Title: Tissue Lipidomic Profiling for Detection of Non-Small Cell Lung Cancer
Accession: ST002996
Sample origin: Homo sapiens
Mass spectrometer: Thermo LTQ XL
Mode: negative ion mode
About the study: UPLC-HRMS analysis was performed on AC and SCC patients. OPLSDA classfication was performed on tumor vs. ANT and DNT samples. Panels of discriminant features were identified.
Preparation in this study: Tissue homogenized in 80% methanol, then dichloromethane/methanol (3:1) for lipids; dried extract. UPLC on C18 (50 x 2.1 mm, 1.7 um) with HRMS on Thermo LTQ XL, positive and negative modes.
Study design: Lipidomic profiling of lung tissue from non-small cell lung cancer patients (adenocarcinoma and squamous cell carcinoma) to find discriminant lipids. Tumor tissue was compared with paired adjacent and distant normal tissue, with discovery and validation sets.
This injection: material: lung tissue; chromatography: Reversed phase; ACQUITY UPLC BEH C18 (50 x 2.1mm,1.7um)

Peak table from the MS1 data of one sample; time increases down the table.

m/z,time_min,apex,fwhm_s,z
112.9871,14.11,1.1e5,10,-
1057.7496,14.11,1.1e5,7,-
765.6414,14.11,1.0e5,5,-
530.1779,14.11,9.6e4,14,-
340.1301,14.11,8.6e4,12,-
475.2559,14.11,7.8e4,14,-
160.0508,14.11,7.7e4,21,-
836.6550,14.13,8.7e5,7,1
758.6084,14.13,7.7e5,6,1
834.6396,14.13,7.1e5,6,1
814.6338,14.13,5.0e5,6,1
341.1265,14.13,2.5e5,14,-
817.6512,14.13,1.2e5,6,-
732.6286,14.13,1.2e5,6,-
355.9528,14.13,1.1e5,12,-
356.9515,14.13,1.1e5,10,-
822.6446,14.13,9.9e4,6,1
742.6570,14.13,7.9e4,13,1
744.6289,14.13,7.6e4,8,-
251.0352,14.15,3.4e5,16,-
172.8294,14.15,1.8e5,9,-
501.0922,14.15,1.3e5,8,-
116.0241,14.15,8.8e4,15,-
156.8938,14.15,8.6e4,10,-
133.0396,14.15,8.1e4,23,-
354.9518,14.15,8.0e4,6,-
870.7053,14.17,9.3e5,5,1
126.9038,14.17,9.0e5,28,-
678.6417,14.17,7.8e5,8,1
296.0682,14.17,5.8e5,14,1
469.0215,14.17,4.9e5,8,1
652.6262,14.17,4.2e5,5,1
170.8324,14.17,3.5e5,9,-
746.6282,14.17,2.9e5,6,1
244.0674,14.17,2.8e5,23,-
938.6922,14.17,2.7e5,5,1
862.6739,14.17,2.1e5,5,-
358.9521,14.17,1.6e5,12,-
162.8926,14.17,1.6e5,12,-
352.9535,14.17,1.2e5,8,-
